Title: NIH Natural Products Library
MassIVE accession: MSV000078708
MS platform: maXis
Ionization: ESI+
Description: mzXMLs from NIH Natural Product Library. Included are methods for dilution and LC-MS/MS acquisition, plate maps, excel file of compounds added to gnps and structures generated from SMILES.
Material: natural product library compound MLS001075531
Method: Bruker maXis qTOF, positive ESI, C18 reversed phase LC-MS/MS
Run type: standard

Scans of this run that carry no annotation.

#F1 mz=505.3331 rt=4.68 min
- Strong (33-100%): 503.320 405.963 355.101 204.047 360.992 220.826 501.603 159.098 280.967 356.104 332.857 503.477 305.835 327.022 240.074 348.094 309.207 330.190 397.157 449.061 498.536 410.947

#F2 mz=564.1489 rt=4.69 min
- Strong (33-100%): 336.087 321.063 337.092
- Medium (8-33%): 319.085 318.079 263.066 322.072 323.072 293.069 317.990 366.013
- Weak (0-8%): 456.118 320.052 276.066 121.025 122.094 250.054 166.082 307.030 325.049 352.112 398.793

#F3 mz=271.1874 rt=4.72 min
- Strong (33-100%): 271.188 203.039 152.970 154.824 157.036 269.147 109.924 227.096 185.091
- Medium (8-33%): 107.071 157.973

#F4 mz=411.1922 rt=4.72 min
- Strong (33-100%): 241.087 114.985 183.028 266.132 141.068 269.082
- Medium (8-33%): 324.222 339.220 231.154 171.072 179.075 284.015 153.138 301.047 143.110 250.178 250.992 337.211 245.121 301.023 193.074 289.918

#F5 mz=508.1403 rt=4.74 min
- Strong (33-100%): 285.075 243.060 275.092 506.344 505.324 191.112 247.101 102.069 244.075
- Medium (8-33%): 263.166 219.067 505.373 204.246 250.174 283.097 345.936 389.738 188.912 106.935 476.201 276.098 284.095

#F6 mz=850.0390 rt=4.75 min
- Strong (33-100%): 807.995 675.976 367.228 388.282
- Medium (8-33%): 300.047 389.837 339.954 606.717 519.211 563.997 465.076 529.245 850.043 807.407 484.570 781.084 469.180 480.007 681.162 809.971 154.006 321.071

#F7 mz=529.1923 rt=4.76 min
- Strong (33-100%): 529.196
- Medium (8-33%): 283.093 296.061 238.769 323.150 527.283 173.077 415.081 473.259 472.151 448.732 281.926 211.081 305.870 137.022 467.036 353.129 457.004 521.108 234.928 409.230 484.400

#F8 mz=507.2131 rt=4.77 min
- Strong (33-100%): 243.065 275.089 285.076 475.185 505.320 244.065
- Medium (8-33%): 257.082 286.080 476.192 247.849 283.095 243.016 289.110 492.202 215.070 228.018 169.058 192.115 297.124 191.119 278.096 217.828

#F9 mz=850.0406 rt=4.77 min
- Strong (33-100%): 808.002 580.782 320.882 570.624 655.988 564.489
- Medium (8-33%): 774.042 655.947 568.966 715.761 391.021 563.968 675.957 677.034 809.014 107.961 312.865 226.964 409.939 535.201 609.805 503.048

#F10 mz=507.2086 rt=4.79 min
- Strong (33-100%): 243.066 285.077 475.178 476.191 283.098
- Medium (8-33%): 317.102 275.092 505.337 239.772 276.090 149.045 191.126 475.240 244.066 122.995 449.951 280.187 286.075 247.862 257.081 150.111 254.076

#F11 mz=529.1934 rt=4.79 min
- Strong (33-100%): 529.199
- Medium (8-33%): 185.210 378.876 451.460 156.944 442.920 177.102 403.213 140.143 282.906 474.997 272.117 424.476 301.065 374.989 400.822 342.255 380.272 199.200 521.058 282.053 467.251

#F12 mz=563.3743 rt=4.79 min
- Strong (33-100%): 563.376
- Medium (8-33%): 481.268
- Weak (0-8%): 208.058 314.882 441.004 431.170 337.938 512.124 294.867 363.227 422.915 212.123 278.076 343.154 456.111 257.045 547.197 377.143 300.085 156.944 229.089 415.843

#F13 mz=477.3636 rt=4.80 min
- Strong (33-100%): 250.176
- Medium (8-33%): 251.178 249.944 419.194 229.140 192.936 412.259 284.146 177.133 381.181 99.039 165.055 243.060 191.119 247.176 319.191 475.340 102.020 337.181 215.052 449.057
- Weak (0-8%): 296.105

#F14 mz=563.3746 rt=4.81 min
- Strong (33-100%): 563.377
- Weak (0-8%): 331.205 408.920 272.160 229.119 554.470 250.176 203.107 227.915 399.122 337.134 158.933 241.078 341.100 308.770 327.033 532.653 534.754 371.247 429.283 487.317 337.218

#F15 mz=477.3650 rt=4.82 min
- Strong (33-100%): 250.181 251.184
- Medium (8-33%): 249.745 475.266 328.976 111.976 190.950 425.756 132.090 350.091 255.096 353.050 264.903 394.002 301.040 370.110
- Weak (0-8%): 159.156 170.908 413.116 260.063 401.105 423.222

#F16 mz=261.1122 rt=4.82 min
- Strong (33-100%): 189.062 231.127 101.020 198.221 143.046 230.048 184.042 243.056 160.041 197.046 131.044 229.086 170.081 144.076 192.090

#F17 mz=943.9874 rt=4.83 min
- Strong (33-100%): 943.996 469.081 848.959 663.728 884.063
- Medium (8-33%): 498.905 330.147 551.737 250.167 780.701 577.018 270.986 494.009 922.053 447.093 582.241 804.672 720.262 634.090 582.750 509.210 605.281

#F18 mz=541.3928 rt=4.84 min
- Strong (33-100%): 165.091 330.983 337.949 340.934 435.122 404.489 150.971 321.967 341.927 336.082 448.884 295.192 322.932 471.961 243.100 299.909 401.093 454.756 502.062 175.986 427.002 175.126

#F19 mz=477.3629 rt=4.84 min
- Strong (33-100%): 250.177
- Medium (8-33%): 251.184 256.111 312.900 232.063 347.010 366.188 253.182 475.331 252.180 282.829 259.947 300.958 175.859 310.851 429.296
- Weak (0-8%): 353.106 376.243 251.740 450.327 252.758 323.247

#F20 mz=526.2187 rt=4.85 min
- Strong (33-100%): 160.085
- Medium (8-33%): 342.258 228.083 204.115 482.400 382.394 230.072 398.328 228.141 120.083 271.999 524.344 119.065 161.090 365.020 140.135 96.078 96.902 97.084 259.146 482.360 176.911

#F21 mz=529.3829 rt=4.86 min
- Strong (33-100%): 160.089 140.142
- Medium (8-33%): 250.186 229.080 132.840 199.155 120.086 161.060 123.116 316.112 230.084 220.935 158.121 208.892 231.103 246.979 482.371 134.986 322.857 397.982 156.944 337.120

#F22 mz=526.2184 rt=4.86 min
- Strong (33-100%): 160.088 119.062
- Medium (8-33%): 302.060 120.081 144.823 329.821 382.293 210.064 247.095 251.125 161.092 107.969 269.072 297.117 367.916 446.854 199.161 369.146 386.473 483.415 464.802 484.356

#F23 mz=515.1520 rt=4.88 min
- Strong (33-100%): 179.069 161.057 167.066 180.067
- Medium (8-33%): 312.020 297.110 260.053 225.097 255.099 220.921 319.077 275.113 337.086 185.093 215.096 291.201 333.853 417.127 497.195 137.057 168.074 466.047

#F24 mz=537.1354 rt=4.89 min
- Strong (33-100%): 359.079 191.953 320.330 219.062 120.995 189.052 272.929 190.107 194.129 265.091 322.832 347.114 187.029 161.060 480.997 310.079 190.057 329.073 329.104 475.188 196.005 313.132

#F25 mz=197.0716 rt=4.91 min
- Strong (33-100%): 169.075 179.056 168.066 138.955 153.045 143.079 152.046
- Medium (8-33%): 170.071 174.970 114.052 128.045 142.050 115.047 176.969 140.888 156.962

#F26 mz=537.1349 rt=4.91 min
- Strong (33-100%): 359.075 476.190 257.080 191.114 285.072 243.066 147.070 287.089 219.067 360.072 183.176 338.773 228.108 271.072 453.966 232.096 246.086 140.968 189.107 261.073 479.192 179.000

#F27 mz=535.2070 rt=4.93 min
- Strong (33-100%): 147.071 190.111 219.063 287.091 475.187 245.085 191.113 229.048 359.074 243.070 303.090 329.099 304.087 360.079 476.200 285.079 189.102 286.080 234.083 309.125 297.116 161.093

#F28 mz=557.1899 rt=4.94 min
- Strong (33-100%): 211.085 515.181 557.186 212.092 243.065 353.072 428.183 160.076 117.090 452.983 320.936 516.189 555.220 484.106 338.975 381.169 354.064 498.174 499.185 532.226 471.157 530.175

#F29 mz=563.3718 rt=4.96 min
- Strong (33-100%): 563.372 561.362
- Medium (8-33%): 219.939 481.460 130.992 211.064 561.259 402.969 322.896 233.028 333.813 462.749 192.949 277.091 451.874 336.123 385.143 403.261 503.204 282.972 249.026 399.449

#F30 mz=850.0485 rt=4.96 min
- Strong (33-100%): 807.992 387.208 123.939 373.087 693.759 808.994 236.954 484.452 675.971 102.073 523.943 365.103 494.806 564.961 459.978 555.741 654.999 675.646 727.926 512.931 380.028 517.154

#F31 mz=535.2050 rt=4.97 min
- Strong (33-100%): 255.100 297.109 225.904 358.369
- Medium (8-33%): 201.084 246.076 314.860 306.173 359.074 189.104 285.795 171.015 212.115 132.979 208.081 244.931 427.314 219.056 476.199 107.965 190.104 229.047

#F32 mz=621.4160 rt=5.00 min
- Strong (33-100%): 621.415
- Medium (8-33%): 375.120 130.997 542.621 125.090 231.069 386.406 305.094 580.849 292.129 372.864 145.017 432.030 448.112 605.732 147.090 561.320 290.125 366.131 502.285 295.920 342.892

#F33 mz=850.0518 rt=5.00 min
- Strong (33-100%): 807.992 809.016 262.721 232.848 245.929 776.191 484.816 523.947 547.882 316.926 378.040 555.019 179.960 378.872
- Medium (8-33%): 107.969 339.932 540.042 543.924 596.728 754.853 156.065 239.104

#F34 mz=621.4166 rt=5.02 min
- Strong (33-100%): 621.418
- Weak (0-8%): 135.002 262.163 345.973 357.153 502.419 395.797 454.734 292.929 300.892 536.910 315.097 221.148 407.315 235.972 247.098 461.850 562.617 619.020 124.074 259.110 540.065

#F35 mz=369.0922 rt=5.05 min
- Strong (33-100%): 294.053 319.064 293.876
- Medium (8-33%): 295.046 337.073 231.018 211.072 324.877 189.065 191.063 134.942 244.803 180.099 209.061 226.059 254.060 166.080 231.890 242.052 309.196 309.081 222.061

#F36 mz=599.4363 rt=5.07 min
- Strong (33-100%): 273.123
- Medium (8-33%): 245.126 107.963 132.056 186.235 120.042 427.055 117.092 468.857 255.101 174.139 192.132 591.323 237.077 498.940 556.041 172.787 230.250 289.136 297.116 298.132 246.129

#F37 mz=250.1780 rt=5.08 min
- Strong (33-100%): 150.059 196.057 169.848 219.093
- Medium (8-33%): 216.954 220.087 143.106 169.102 122.074 98.936 152.061 106.103 121.034
- Weak (0-8%): 178.089

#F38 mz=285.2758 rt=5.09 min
- Strong (33-100%): 160.008 255.102 227.105 272.095 256.105 178.018 263.083
- Medium (8-33%): 281.100 156.093 186.014 197.032 166.053 202.014 202.079 262.089 241.071 161.011 212.077 156.157 199.108 171.096 137.864

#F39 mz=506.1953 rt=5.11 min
- Strong (33-100%): 506.196 281.099
- Medium (8-33%): 272.092 263.086 255.102
- Weak (0-8%): 211.081 271.076 434.161 282.101 265.092 256.106 433.667 283.091 227.114 411.131 291.095 358.136 497.186 273.097 503.772 498.385 160.003

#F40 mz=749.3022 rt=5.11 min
- Strong (33-100%): 506.199 506.699
- Medium (8-33%): 507.200
- Weak (0-8%): 507.706 509.205

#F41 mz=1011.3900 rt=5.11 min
- Strong (33-100%): 525.178 526.183
- Medium (8-33%): 527.179 522.205
- Weak (0-8%): 522.709 509.207 506.195 523.720 523.211 528.188 522.463

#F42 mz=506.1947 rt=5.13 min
- Strong (33-100%): 506.197
- Medium (8-33%): 281.099 272.095 263.089 255.103
- Weak (0-8%): 358.149 282.106 433.671 256.106 265.101 283.103 301.080 275.106 160.006 154.916 361.148 434.175 366.134 499.567 142.043 396.023 500.373

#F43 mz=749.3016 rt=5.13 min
- Strong (33-100%): 506.197 506.698
- Medium (8-33%): 507.199 509.199 507.703
- Weak (0-8%): 508.185 272.091 510.212

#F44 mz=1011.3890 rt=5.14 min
- Strong (33-100%): 525.177
- Medium (8-33%): 526.183 509.206 527.176
- Weak (0-8%): 524.949 510.214 528.181 511.207 522.176 457.838 530.101 457.978 448.651 506.191 448.769 493.301 522.695

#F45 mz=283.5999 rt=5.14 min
- Strong (33-100%): 281.099 160.008 178.020 272.095 255.101 184.090 196.031 227.108 229.055 247.077
- Medium (8-33%): 271.093 281.040 212.090 227.132 178.987 202.022 174.040 174.865 245.068 255.041 273.695 181.022

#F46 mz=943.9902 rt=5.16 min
- Strong (33-100%): 509.208 943.995
- Medium (8-33%): 407.146 591.648 280.924 637.794 350.854 513.219 777.056 487.158 478.908 705.028 895.890 853.330 510.213 788.220 223.097 586.296 932.664 640.053 512.214 700.022

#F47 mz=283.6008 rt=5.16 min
- Strong (33-100%): 255.107 272.097 227.105 154.842 197.049 237.077 261.052 281.096 245.062 160.064 153.066 212.091 160.010 205.112 223.130
- Medium (8-33%): 186.018 196.027 178.019 248.056 256.121 265.074 164.003

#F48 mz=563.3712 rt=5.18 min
- Strong (33-100%): 563.377
- Medium (8-33%): 296.366 230.978 323.071 309.378 336.089 345.199 438.082 231.005 293.085 321.050 280.837 393.966 510.207 436.950 390.985 337.850 499.056 310.184 509.195 561.390 388.874

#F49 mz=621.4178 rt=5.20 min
- Strong (33-100%): 619.403 621.421 512.799 256.971 382.386 505.877
- Medium (8-33%): 130.960 141.101 605.550 408.863 618.005 272.879 573.156 236.106 580.172 301.185 539.921 547.299 282.025 454.857 510.207 436.800

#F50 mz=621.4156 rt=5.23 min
- Strong (33-100%): 621.420 370.263 377.220 529.130
- Medium (8-33%): 444.122 396.221 329.113 315.224 619.397 507.975 277.816 583.143 334.104 360.883 557.163 287.909 330.779 380.342 480.979 398.248 280.200 282.892

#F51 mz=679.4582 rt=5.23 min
- Strong (33-100%): 679.454
- Medium (8-33%): 631.596 593.717 425.961 255.105 162.995 377.019 471.174 230.818 385.158 479.797 464.793 414.817 564.441 453.864 109.120 631.171 366.877 387.870 466.262 509.205 391.189

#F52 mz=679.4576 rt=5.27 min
- Strong (33-100%): 679.459
- Weak (0-8%): 107.969 159.058 394.847 141.108 444.844 254.149 389.265 652.861 269.101 292.890 318.849 460.123 273.175 463.777 580.465 237.089 636.955 209.061 455.524 289.072 135.002

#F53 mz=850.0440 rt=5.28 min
- Strong (33-100%): 807.999 253.065 156.947 286.105 708.118 135.002 391.934 810.447 847.382 431.959 510.189 179.083 236.960 442.987 509.190
- Medium (8-33%): 736.688 434.768 676.013 734.470 543.962 601.795 676.997

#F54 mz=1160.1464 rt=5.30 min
- Strong (33-100%): 239.162 944.999 237.098 402.717 817.807 943.977 206.054 759.947 409.163 239.125 240.114 540.773 797.720
- Medium (8-33%): 841.616 948.830 227.099 776.563 944.023 969.808 328.121 510.203 163.057

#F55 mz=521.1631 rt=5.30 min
- Strong (33-100%): 161.088 105.070 254.857 325.096 255.108 342.936 202.051 398.793 160.086 320.804 389.008 476.903 277.926 433.947 292.908 401.859 279.172 307.920 507.007 312.045 321.935 458.179

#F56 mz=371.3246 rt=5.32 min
- Strong (33-100%): 268.261 269.260
- Medium (8-33%): 160.994 109.097 196.985 369.303 283.173 154.028 173.193 216.236 224.103 246.973 232.751 137.036 267.807 269.007 274.770
- Weak (0-8%): 268.925

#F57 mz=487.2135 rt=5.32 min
- Strong (33-100%): 255.101 297.111
- Medium (8-33%): 256.105 370.880 257.885 203.865 197.088 269.115 148.079 227.099 401.173 410.838 428.863 107.083 228.105 195.081 242.120 257.112 169.068 262.182 187.081 284.884

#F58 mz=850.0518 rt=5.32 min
- Strong (33-100%): 807.998 431.943 161.017 808.992 288.920 606.134 197.978 337.167 304.063 562.717 321.050 298.969 728.694 451.969 597.146
- Medium (8-33%): 675.966 565.127 614.088 375.074 582.097 393.315 223.085

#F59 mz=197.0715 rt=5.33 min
- Strong (33-100%): 169.080 134.081 170.066 138.951 167.087 168.071 184.088
- Medium (8-33%): 174.986 156.967 153.042 174.965 195.092 183.098 171.088

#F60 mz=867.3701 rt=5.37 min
- Strong (33-100%): 453.167
- Medium (8-33%): 454.168 455.166
- Weak (0-8%): 456.189 453.246

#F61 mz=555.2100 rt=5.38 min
- Strong (33-100%): 555.203 476.846 126.064 190.991 349.692 298.078
- Medium (8-33%): 184.025 272.084 291.098 309.102 404.296 524.196 140.072 149.181 434.092 523.478 197.041 211.975 268.100 350.139 256.082 292.103

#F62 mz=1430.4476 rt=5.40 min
- Strong (33-100%): 492.146
- Medium (8-33%): 493.147 494.149
- Weak (0-8%): 470.162

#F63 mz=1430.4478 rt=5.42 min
- Strong (33-100%): 492.143
- Medium (8-33%): 493.161 514.130 286.041 459.321 107.965 299.089 338.769 437.208 962.266 447.981 689.979 1044.864 526.141 989.417 383.142 324.117 494.106 625.135 966.302 494.151 1112.286
